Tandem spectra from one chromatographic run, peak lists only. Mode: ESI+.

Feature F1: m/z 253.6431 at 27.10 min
mz:
239.9326,149.0585,233.1225,236.9427,234.9514,216.9380,151.0543,216.1501,245.1381,242.1322,185.0968,242.2760,165.0847,126.0538
relative abundance:
100,96,96,96,94,89,83,76,76,73,69,69,68,67

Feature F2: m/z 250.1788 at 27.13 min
mz:
198.9177,131.0813,149.0681,236.1131,121.0347,190.0639,234.9809,245.0009,177.0857,241.0549,233.1167,105.0717,133.0877,214.9209
relative abundance:
100,98,93,93,91,91,91,88,82,82,81,79,79,79

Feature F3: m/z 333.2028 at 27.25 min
mz:
271.1486,280.1453,253.1443,289.0670,310.0883,290.0885,331.1924,319.1169,236.1439,310.1703,191.1787,161.1006,208.0851,270.0686
relative abundance:
100,71,56,52,51,49,45,44,44,43,42,41,41,40

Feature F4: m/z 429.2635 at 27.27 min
mz:
413.2968,427.2661,91.0532,236.0401,410.3516,289.1614,297.8102,427.2127,298.3663,291.2174,177.1626,368.6962,410.3410,219.1528
relative abundance:
100,82,70,67,67,60,60,60,58,57,56,56,56,53

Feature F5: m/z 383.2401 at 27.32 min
mz:
383.2379,381.2505,272.1115,321.8649,353.1931,119.9195,188.0272,230.1385,346.8651,165.0124,270.9057,370.1885,81.1097,146.9250
relative abundance:
100,29,24,19,17,17,16,16,16,16,16,16,15,15

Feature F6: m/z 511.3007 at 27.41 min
mz:
511.3033,455.3070,279.0331,355.1763,477.3001,213.1638,473.2888,378.1288,464.2692,109.0859,449.3062,147.1178,247.1188,416.8531
relative abundance:
100,55,45,44,43,41,41,41,39,39,37,37,37,37

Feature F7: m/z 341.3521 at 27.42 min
mz:
341.3490,317.1713,159.0427,320.1834,316.6573,332.1195,152.9755,240.1452,225.1405,264.1412,273.1589,319.1205,182.0578,232.1307
relative abundance:
100,33,31,29,28,28,27,27,26,25,25,25,24,24

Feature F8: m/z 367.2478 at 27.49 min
mz:
367.2457,365.2262,294.2782,291.1087,160.1454,349.1947,212.1618,161.0576,277.2293,299.0294,226.9521,344.0600,232.9979,287.1124
relative abundance:
100,80,79,58,48,46,43,42,40,40,40,40,39,39

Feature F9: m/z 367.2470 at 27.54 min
mz:
367.2415,295.1361,215.1806,365.2304,221.1366,330.0753,283.2108,303.1422,285.8605,337.6687,252.9735,274.1852,347.7435,165.1359
relative abundance:
100,49,35,31,28,26,25,25,24,24,23,23,23,22

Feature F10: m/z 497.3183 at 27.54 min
mz:
497.3178,491.5702,495.3072,494.3073,183.0771,422.2745,495.2480,484.7212,137.0370,307.1784,361.2015,381.1665,411.1004,465.3069
relative abundance:
100,66,48,47,46,41,41,40,39,39,37,35,35,35

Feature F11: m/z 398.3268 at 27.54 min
mz:
302.1004,187.0851,135.1165,185.0941,298.2906,306.1129,309.0178,310.0883,325.2235,211.0384,265.0954,300.2936,378.0208,320.8099
relative abundance:
100,76,72,69,66,66,66,66,66,64,64,64,63,61

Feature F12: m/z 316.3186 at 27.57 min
mz:
254.1165,243.1465,306.1822,129.0585,185.1401,210.0718,186.1316,235.1152,261.1700,306.6872,164.0975,256.0983,284.0848,302.7096
relative abundance:
100,74,70,69,69,67,66,65,65,65,64,63,62,62

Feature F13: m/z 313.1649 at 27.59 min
mz:
213.1177,313.1663,281.1293,204.1060,263.8861,241.1417,311.3018,183.1085,218.1192,300.1655,306.1410,284.1353,311.1526,309.7070
relative abundance:
100,97,92,70,68,66,65,62,62,62,62,61,61,60

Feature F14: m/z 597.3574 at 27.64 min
mz:
575.2689,567.2504,389.2726,504.1530,473.2676,516.1713,373.1771,511.3060,588.2795,575.3187,303.2082,351.1151,580.3296,432.2955
relative abundance:
100,55,53,53,53,52,50,50,50,46,45,45,45,44

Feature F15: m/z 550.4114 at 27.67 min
mz:
550.4058,548.3284,512.3698,210.0633,504.6843,166.0447,195.1139,375.2772,540.7943,158.0413,325.1914,387.3330,329.1549,461.2840
relative abundance:
100,68,60,51,48,47,46,43,43,42,42,42,41,40

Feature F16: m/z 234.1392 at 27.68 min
mz:
225.1324,234.1368,213.0984,216.1308,97.9922,218.0576,187.0961,189.0923,216.9256,210.9606,107.0274,107.0788,153.0961,163.1540
relative abundance:
100,57,52,44,29,29,28,27,27,24,24,24,24,24

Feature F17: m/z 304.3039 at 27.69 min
mz:
284.2962,296.1723,237.1075,271.2367,139.0134,299.9037,203.1469,211.9813,243.1684,260.1525,257.1720,270.7751,234.1408,125.0913
relative abundance:
100,82,77,76,73,73,72,72,71,71,69,69,68,67

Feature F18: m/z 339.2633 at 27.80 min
mz:
316.1826,337.2571,249.1204,249.1455,253.1064,165.0877,272.1969,326.7133,239.1294,295.0712,314.0858,254.1102,275.1937,114.0911
relative abundance:
100,67,62,59,54,51,51,51,50,50,49,48,48,47

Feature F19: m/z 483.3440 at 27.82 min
mz:
357.2768,179.0811,469.2761,464.3197,418.6697,419.6916,469.3471,483.3408,219.1479,380.8828,429.0595,431.2347,270.0889,471.1582
relative abundance:
100,59,58,57,53,53,53,53,52,52,52,51,50,50

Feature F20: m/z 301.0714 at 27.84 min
mz:
301.0706,254.0939,273.0822,123.0445,248.1324,283.1400,291.1252,271.1116,283.0530,272.1341,250.1159,159.8107,227.0686,261.1888
relative abundance:
100,48,44,32,31,28,28,28,28,26,26,25,25,25

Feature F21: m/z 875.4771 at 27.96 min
mz:
875.4758,472.7963,355.0907,368.1850,788.5049,801.3488,187.0227,652.8250,184.0677,497.3407,482.2731,604.8698,684.7979,142.1206
relative abundance:
100,33,29,29,29,28,28,28,27,27,26,25,25,25

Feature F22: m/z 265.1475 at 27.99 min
mz:
251.0983,232.1233,257.1493,234.1131,142.0469,192.8980,263.1542,246.1414,236.0984,215.1221,223.1051,235.1334,263.1307,178.0741
relative abundance:
100,75,73,72,68,65,65,64,63,62,62,62,62,60

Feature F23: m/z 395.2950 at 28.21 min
mz:
299.0908,179.0321,395.2925,340.1656,315.1945,371.9029,383.1221,169.0945,300.0871,393.2192,381.1669,377.0900,181.0410,390.2777
relative abundance:
100,81,61,35,35,35,35,33,33,33,32,32,31,31

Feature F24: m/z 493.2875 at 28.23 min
mz:
493.2906,446.2143,463.2444,437.8365,437.7824,303.3294,249.1489,295.1397,304.1646,368.6735,478.8077,482.5394,124.0106,128.0711
relative abundance:
100,93,93,91,87,85,83,83,80,80,78,78,77,77

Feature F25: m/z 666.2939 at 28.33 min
mz:
666.2953,663.8909,483.7456,534.1606,590.1569,480.3011,589.3347,555.2240,664.5314,470.2831,552.0612,650.3781,487.3297,524.5671
relative abundance:
100,53,42,40,40,36,36,35,35,33,33,33,32,32

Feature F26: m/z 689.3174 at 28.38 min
mz:
666.2996,684.2990,527.2449,491.2831,509.2835,473.2673,667.3051,687.3672,643.2819,685.3063,607.2622,299.0606,518.2966,330.0502
relative abundance:
100,93,82,67,67,53,53,51,47,47,45,44,43,42

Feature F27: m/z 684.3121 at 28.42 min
mz:
666.3066,684.3114,682.4163,509.2967,589.2576,635.3591,253.0400,343.2787,109.1255,624.6784,583.1732,614.2854,141.0912,189.1605
relative abundance:
100,69,46,45,45,42,41,41,41,40,39,39,38,38

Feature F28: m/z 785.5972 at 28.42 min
mz:
357.2744,358.2772,177.1758,313.0612,738.0744,782.2685,375.2857,321.2517,445.2022,97.0966,227.1769,212.9492,207.1768,359.2994
relative abundance:
100,35,25,24,24,23,22,22,21,20,20,20,19,19

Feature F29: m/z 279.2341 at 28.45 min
mz:
225.1308,109.1007,228.1365,237.1408,119.0814,216.1287,207.1204,211.0993,227.1112,239.1020,247.1255,133.0558,230.9328,255.1512
relative abundance:
100,48,44,43,42,33,27,27,27,26,26,25,25,25

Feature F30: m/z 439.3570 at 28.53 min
mz:
173.1285,175.1147,437.2557,355.7099,339.2806,178.0132,211.1501,237.1655,201.1734,416.2365,395.0290,133.1038,331.0115,372.0099
relative abundance:
100,87,83,73,67,62,62,61,60,58,57,56,56,56

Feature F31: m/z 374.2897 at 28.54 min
mz:
357.2773,339.2681,313.1348,358.2755,359.2812,223.1487,372.2551,159.1153,147.0479,237.1929,352.9911,157.0861,114.0656,313.0679
relative abundance:
100,72,63,57,56,47,47,45,42,40,39,38,37,37

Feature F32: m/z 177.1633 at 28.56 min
mz:
177.1646,138.9509,158.9800,158.9624,141.9522,45.9475,115.9807,157.0703,132.9960,151.9467,152.9534,92.9508,156.9632,165.0132
relative abundance:
100,96,55,50,49,46,45,44,43,43,43,42,41,41

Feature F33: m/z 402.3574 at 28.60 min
mz:
402.3559,283.2640,343.1643,284.2689,321.0948,123.0182,347.1800,393.1934,158.9950,153.0862,225.0986,315.1297,319.0529,298.1498
relative abundance:
100,68,55,52,47,45,45,42,42,41,41,39,39,39

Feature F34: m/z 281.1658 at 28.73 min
mz:
281.1654,240.1432,215.8813,251.1395,217.0955,236.1654,189.1634,206.1051,221.0569,165.9034,221.2166,229.0781,258.1558,249.1494
relative abundance:
100,70,45,43,41,41,40,40,39,39,39,39,39,37

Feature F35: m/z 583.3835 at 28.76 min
mz:
583.3852,144.0645,187.1515,580.3268,389.2486,397.0748,172.1096,159.1167,542.3208,327.6843,473.2021,521.0021,227.1978,384.8555
relative abundance:
100,28,22,22,22,22,21,21,21,20,20,20,19,19

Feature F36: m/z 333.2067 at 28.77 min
mz:
333.2064,189.0593,150.8995,136.0494,116.0363,192.1255,231.1366,124.9911,224.1331,293.1205,299.1428,314.2020,137.0951,253.1094
relative abundance:
100,44,42,42,41,40,40,38,38,36,35,35,34,34

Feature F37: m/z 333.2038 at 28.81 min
mz:
333.2038,297.1347,262.1394,263.1485,282.8163,291.1096,140.1199,274.1394,282.0945,330.7298,174.1296,205.0303,310.2252,130.0658
relative abundance:
100,60,53,53,53,49,48,48,47,46,44,44,44,43

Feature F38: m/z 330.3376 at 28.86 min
mz:
312.3272,301.1721,309.6823,289.1367,241.1570,302.1701,297.0830,316.1225,309.2031,212.1359,298.2632,314.1035,191.1791,300.9133
relative abundance:
100,47,43,41,41,41,40,40,38,37,37,37,36,36

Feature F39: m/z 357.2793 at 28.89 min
mz:
294.1121,314.0998,242.0718,338.2426,110.9778,262.9113,341.1304,147.0648,193.0555,179.1025,335.1704,314.1562,149.0100,249.9276
relative abundance:
100,97,94,91,90,90,85,80,80,78,78,77,75,75

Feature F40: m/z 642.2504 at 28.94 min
mz:
642.2484,599.2808,195.1249,544.2630,622.5482,323.1613,305.2334,426.2678,532.7230,623.2727,472.4760,209.0586,536.7984,551.3183
relative abundance:
100,70,58,52,51,50,48,47,46,46,46,45,44,44

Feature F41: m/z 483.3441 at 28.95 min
mz:
483.3472,445.2893,446.3085,481.2829,254.0912,369.6704,348.1937,111.9886,303.0938,463.1735,464.2697,479.8000,229.0750,322.7111
relative abundance:
100,88,59,59,57,54,51,50,49,49,48,48,47,47

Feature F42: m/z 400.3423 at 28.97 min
mz:
400.3445,341.9946,100.8732,147.0410,349.0059,361.0849,319.2062,377.6967,188.1994,371.2707,299.0574,186.0044,335.0872,337.0775
relative abundance:
100,19,18,18,17,17,17,17,16,16,16,15,15,15

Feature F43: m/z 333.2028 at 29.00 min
mz:
333.2051,241.0441,279.0556,194.0241,184.0247,280.0412,299.1907,313.1356,232.0391,215.1081,105.0691,331.0963,263.1311,195.1003
relative abundance:
100,61,38,36,29,29,29,27,26,26,25,25,25,24

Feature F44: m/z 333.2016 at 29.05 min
mz:
333.2007,248.1412,271.0625,287.0925,292.1652,262.0676,299.1970,132.0326,233.1531,240.1548,310.6842,288.0583,297.0753,308.6807
relative abundance:
100,25,24,22,17,14,14,14,14,14,14,14,14,13

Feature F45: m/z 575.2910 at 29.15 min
mz:
313.2723,333.2042,537.2859,232.0067,555.3507,506.5981,569.7628,572.2936,553.8008,455.8636,572.7573,344.1822,511.2364,547.2731
relative abundance:
100,39,35,33,32,30,30,30,29,28,27,27,27,27

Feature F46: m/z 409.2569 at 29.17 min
mz:
409.2536,353.2458,371.2530,343.0605,234.1500,391.6931,390.1520,264.1317,313.6704,407.2395,203.0223,106.0689,378.0908,157.1278
relative abundance:
100,77,73,64,46,45,43,42,42,42,41,39,39,39

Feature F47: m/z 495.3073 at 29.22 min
mz:
495.3059,417.5078,331.7577,443.2791,350.0318,254.2076,213.1004,401.2429,493.2580,184.0678,422.2383,233.1228,235.2010,196.1264
relative abundance:
100,26,25,25,24,23,23,23,23,22,22,22,22,21

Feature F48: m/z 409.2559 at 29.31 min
mz:
409.2512,357.2816,393.2331,407.2437,220.0941,323.1281,367.8720,370.6843,372.9657,373.6841,382.2078,109.0985,133.1108,271.0336
relative abundance:
100,44,12,10,9,9,9,9,9,9,9,9,9,9

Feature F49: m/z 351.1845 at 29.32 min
mz:
351.1827,263.1317,281.1440,331.1818,139.0063,184.0741,260.2037,282.1511,294.1157,252.0794,309.1927,264.2747,298.1603,308.6685
relative abundance:
100,63,53,44,42,40,40,40,40,39,39,38,37,37

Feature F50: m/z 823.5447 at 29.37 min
mz:
431.2460,449.2511,286.2707,493.1981,504.5677,553.4024,391.2047,183.1113,428.3228,433.2878,450.2491,341.2956,411.2010,633.5306
relative abundance:
100,59,51,47,47,47,46,45,45,45,45,44,44,44

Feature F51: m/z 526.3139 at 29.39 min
mz:
415.2762,341.3009,508.2882,483.3373,395.3214,181.0611,201.1670,135.0516,184.0727,319.1380,523.3007,114.0698,179.2063,238.9756
relative abundance:
100,67,44,41,37,37,35,34,33,32,32,30,30,30

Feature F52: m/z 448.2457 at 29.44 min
mz:
448.2399,395.0486,405.2019,413.2234,402.2264,406.2109,445.2511,177.1651,214.1346,133.1084,210.9751,295.1747,414.0403,229.1995
relative abundance:
100,39,29,26,26,24,24,23,22,21,21,21,21,21

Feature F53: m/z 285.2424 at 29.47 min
mz:
216.1267,234.0980,269.9249,114.9423,257.3026,151.1145,136.9401,172.9643,271.8722,252.1740,141.0817,216.0887,147.1300,223.0064
relative abundance:
100,75,54,53,52,51,49,49,49,47,46,44,44,44

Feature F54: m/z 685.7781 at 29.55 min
mz:
685.7760,683.4138,683.2148,419.1089,538.1204,265.0923,453.1858,455.3224,265.1409,575.8165,639.1996,205.1157,444.7915,495.3383
relative abundance:
100,95,88,74,69,60,60,60,59,59,59,58,58,58

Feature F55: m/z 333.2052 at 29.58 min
mz:
331.1791,270.1795,317.2404,201.1732,229.0748,302.2010,195.0359,227.1527,202.1361,245.1472,282.1708,289.1813,205.0755,263.1691
relative abundance:
100,80,74,72,72,72,69,68,67,67,67,67,66,66

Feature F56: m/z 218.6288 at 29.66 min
mz:
196.1206,178.1167,204.1428,174.0245,187.1096,175.0884,180.0886,188.1255,107.0253,199.0526,132.9778,168.1365,91.0513,111.0365
relative abundance:
100,54,50,50,49,48,46,46,45,43,42,38,37,37

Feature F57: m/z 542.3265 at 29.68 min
mz:
184.0747,498.4979,499.5024,357.2800,524.7537,265.9768,350.0947,524.7173,507.4956,173.0984,393.2055,536.7142,540.3344,358.2820
relative abundance:
100,67,46,44,44,44,44,44,43,42,42,42,42,40

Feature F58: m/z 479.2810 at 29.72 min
mz:
187.0418,428.3440,310.9892,476.4048,285.0511,184.1109,102.0549,469.7747,466.7798,199.0051,403.0531,124.9357,425.1072,237.0984
relative abundance:
100,100,96,96,93,92,89,89,87,86,86,85,85,83

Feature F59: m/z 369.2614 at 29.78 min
mz:
369.2617,367.2518,141.0864,321.1640,326.1458,287.1738,289.2560,309.1367,162.1193,324.2525,331.0985,337.1684,177.0277,225.0505
relative abundance:
100,24,21,17,16,15,15,15,14,14,14,14,14,14

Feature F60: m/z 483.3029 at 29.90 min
mz:
464.2859,481.3213,369.2404,483.3018,481.2702,299.2543,300.2722,394.7251,244.2176,260.7782,312.2457,262.1371,403.0569,419.2564
relative abundance:
100,100,78,70,52,50,45,41,40,39,37,36,36,36

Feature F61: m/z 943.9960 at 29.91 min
mz:
469.3652,470.3600,943.9828,535.2781,363.1505,710.8660,184.0946,898.2390,817.9772,742.3757,394.2393,395.2963,622.5187,829.4080
relative abundance:
100,92,73,45,42,42,40,40,39,38,37,37,37,37

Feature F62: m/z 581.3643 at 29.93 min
mz:
581.3604,192.0661,556.2474,579.2836,561.3580,146.0780,534.2664,367.2125,447.1808,579.3562,174.0508,420.5114,521.2686,325.2416
relative abundance:
100,57,53,52,51,49,49,46,45,45,41,39,39,38

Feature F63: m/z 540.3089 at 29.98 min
mz:
540.3019,497.3719,481.2385,405.1153,510.0005,231.1049,442.9689,496.3018,498.3669,66.0758,489.4912,502.3149,109.0990,480.1311
relative abundance:
100,74,52,51,51,48,48,46,45,44,44,43,43,43

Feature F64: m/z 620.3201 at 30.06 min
mz:
620.3149,230.0422,607.3315,413.2611,230.0948,376.4026,292.1546,611.3466,612.7929,228.0949,364.1058,382.1804,496.2809,506.2486
relative abundance:
100,65,26,25,19,17,16,16,16,16,16,16,16,16

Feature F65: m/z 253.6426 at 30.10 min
mz:
224.1246,233.1331,149.1265,202.1030,141.0628,224.1542,178.0981,218.9347,227.1679,179.0893,111.1182,212.1114,121.1245,186.8974
relative abundance:
100,90,83,63,58,56,53,53,53,51,50,50,50,50

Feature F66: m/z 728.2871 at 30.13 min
mz:
728.2828,725.0752,707.8257,434.7626,166.0288,336.2148,401.7523,538.7844,592.4291,614.7980,229.1833,685.5364,325.3239,447.2351
relative abundance:
100,77,54,54,51,51,51,50,50,50,49,48,47,47

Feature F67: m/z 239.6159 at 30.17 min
mz:
229.0238,217.1129,191.0550,179.0892,225.1076,172.9516,218.9480,123.1440,232.1246,147.0094,216.1647,136.9324,154.9392,185.1319
relative abundance:
100,97,95,88,84,81,78,76,72,71,71,69,69,67

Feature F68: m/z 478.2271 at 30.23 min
mz:
435.2458,147.1156,271.0991,337.0425,189.9436,88.9330,152.0008,348.0997,475.1987,210.1296,411.2255,381.0813,459.2108,171.1173
relative abundance:
100,84,69,60,46,46,45,44,44,43,43,42,41,40

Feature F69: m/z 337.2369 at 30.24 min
mz:
337.2371,335.2162,147.0576,308.1688,291.9030,328.2209,175.1278,74.8770,213.0797,259.0981,314.6674,286.1495,146.0418,165.0872
relative abundance:
100,85,41,39,38,38,36,35,34,34,34,34,33,33

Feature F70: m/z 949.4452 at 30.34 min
mz:
493.0884,499.3317,203.0180,450.7278,299.2804,161.1358,907.8583,940.4691,440.2650,283.0500,145.0438,272.0983,466.2809,299.2425
relative abundance:
100,41,40,36,30,25,25,25,25,24,24,24,24,23

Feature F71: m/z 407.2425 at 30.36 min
mz:
407.2423,193.0468,367.1892,349.6740,60.9690,342.1483,136.9242,207.0679,103.0535,338.8460,387.2503,148.0236,363.1008,360.3929
relative abundance:
100,68,56,55,49,48,46,45,44,44,44,43,43,43

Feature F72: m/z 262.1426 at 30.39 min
mz:
154.9418,202.0571,147.1106,231.9368,206.1077,247.9198,178.9429,204.0660,258.1324,195.0859,234.1010,259.1621,243.1682,239.1385
relative abundance:
100,53,51,51,48,47,46,46,46,45,45,44,43,43

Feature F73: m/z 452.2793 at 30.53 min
mz:
452.2824,311.2539,95.0831,130.0339,437.3308,189.1659,441.2377,111.0804,256.1475,432.3073,347.1837,166.8034,370.0296,226.7963
relative abundance:
100,88,42,40,39,38,33,32,32,32,31,31,31,30

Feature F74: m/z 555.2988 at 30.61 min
mz:
537.2819,199.1449,555.2925,149.0948,552.9203,442.3157,223.1724,120.9691,314.2582,422.6868,537.4370,403.1241,462.3131,536.5062
relative abundance:
100,71,65,62,51,48,47,47,44,44,44,43,43,43

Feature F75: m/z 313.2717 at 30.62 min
mz:
288.6812,145.0988,291.1831,200.0270,190.0611,263.1013,267.1647,276.1541,167.1399,226.1418,289.6819,299.1254,250.1349,129.0652
relative abundance:
100,45,33,32,31,30,29,29,28,28,28,28,28,27

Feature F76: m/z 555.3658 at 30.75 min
mz:
555.3593,456.3149,435.1923,484.2397,479.3470,155.0159,239.2371,319.2732,514.3880,372.7160,514.5774,475.3329,309.0283,161.1334
relative abundance:
100,36,33,32,29,27,26,25,25,24,24,24,23,23

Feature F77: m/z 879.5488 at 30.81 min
mz:
440.2749,483.3386,299.2553,437.1889,291.2103,439.3475,421.1431,484.3499,490.8162,417.1942,415.2145,714.9584,443.2824,329.1725
relative abundance:
100,39,37,36,35,34,33,30,29,27,25,25,25,24

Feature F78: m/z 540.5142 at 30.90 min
mz:
170.1504,540.5146,538.2954,423.8939,431.7328,333.6576,279.0830,519.7094,189.0046,462.2364,351.8937,499.2486,184.1700,409.6621
relative abundance:
100,62,45,36,35,32,31,30,28,28,28,28,27,27

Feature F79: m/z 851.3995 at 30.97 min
mz:
437.1902,438.1954,440.2762,439.1950,439.2614,441.2758,120.9646,299.2698,453.0861,423.2470,382.8799,221.0062,808.0065,437.3365
relative abundance:
100,29,14,14,8,8,7,6,6,5,5,5,5,5

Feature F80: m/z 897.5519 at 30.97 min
mz:
437.1920,438.1958,439.1959,440.2758,483.2932,462.2546,342.9688,807.3925,281.1295,843.3456,353.1964,613.2500,455.1645,727.2122
relative abundance:
100,35,14,9,7,6,6,6,5,5,5,5,5,5

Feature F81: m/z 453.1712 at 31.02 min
mz:
415.3188,416.3430,285.2216,217.1887,109.1024,111.0823,335.1480,440.3020,55.0390,415.2101,445.2610,203.1719,254.0590,311.2548
relative abundance:
100,99,83,80,79,74,72,72,71,71,71,70,70,70

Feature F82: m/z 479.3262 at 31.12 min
mz:
184.0733,437.1039,337.2767,175.1505,119.0858,416.3296,172.9479,479.3224,124.9333,447.2517,151.1438,382.8568,379.1076,113.0062
relative abundance:
100,67,61,57,56,56,55,55,53,53,52,52,50,49

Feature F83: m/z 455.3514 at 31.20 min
mz:
233.1478,145.1011,441.3343,173.1327,455.3469,187.1472,440.3085,107.0875,453.2612,219.1331,416.6746,44.9742,201.0464,400.7683
relative abundance:
100,95,91,86,77,72,71,70,70,65,60,55,53,52

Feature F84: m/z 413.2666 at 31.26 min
mz:
413.2675,159.1138,398.3117,155.0085,147.1261,138.1424,158.0610,149.0948,345.7029,173.0280,109.0589,215.1716,377.0467,119.0922
relative abundance:
100,62,55,45,43,41,40,39,38,37,36,35,35,34

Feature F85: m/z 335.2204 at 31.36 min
mz:
335.2190,333.2044,274.1685,301.1402,233.0524,157.0079,123.1196,226.9370,304.1953,208.0017,271.1740,189.9981,118.9242,332.3269
relative abundance:
100,15,10,7,6,6,6,6,6,5,5,5,5,5

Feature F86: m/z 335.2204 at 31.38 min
mz:
335.2188,318.0982,333.2021,212.1636,333.1603,134.0668,116.9872,152.9853,189.0265,294.2656,121.9904,199.0188,271.1415,111.0260
relative abundance:
100,5,5,5,5,4,4,4,4,4,4,4,4,4

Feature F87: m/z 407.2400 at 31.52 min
mz:
407.2374,133.1015,137.0508,385.0075,379.1756,405.3019,192.9560,173.1362,157.1051,237.8273,269.0966,311.3043,404.3827,155.0061
relative abundance:
100,23,14,14,13,13,13,12,12,12,12,12,12,12

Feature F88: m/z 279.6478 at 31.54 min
mz:
240.0987,136.9305,228.9843,192.9613,124.9976,161.1306,95.0772,145.1012,112.9977,255.0298,271.1427,158.0359,118.9306,187.0576
relative abundance:
100,93,55,54,48,42,41,41,40,40,39,37,36,36

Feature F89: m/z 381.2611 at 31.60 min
mz:
381.2629,171.0624,379.2501,104.1079,324.1594,133.1039,157.0728,368.2991,192.1367,259.1110,265.2735,364.3374,205.0586,337.0771
relative abundance:
100,34,33,26,25,24,24,23,22,21,20,20,19,19

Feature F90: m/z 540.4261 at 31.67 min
mz:
540.4205,270.2762,507.9917,184.0768,538.3452,509.6224,269.1801,272.9778,469.1616,489.4951,484.2390,498.9865,141.0762,471.0758
relative abundance:
100,49,38,31,25,24,24,23,22,22,21,21,21,21

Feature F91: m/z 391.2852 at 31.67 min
mz:
340.9464,213.1579,371.2643,356.2723,185.1174,380.1999,133.1037,321.2085,373.2772,344.1444,389.2348,140.8926,355.2539,152.9458
relative abundance:
100,63,58,54,48,45,42,42,42,41,41,40,39,38

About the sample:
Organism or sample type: Mus musculus
Instrument: maXis
Material: feces
Data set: Autism MIA mouse model 20140808
Tags: proteomics
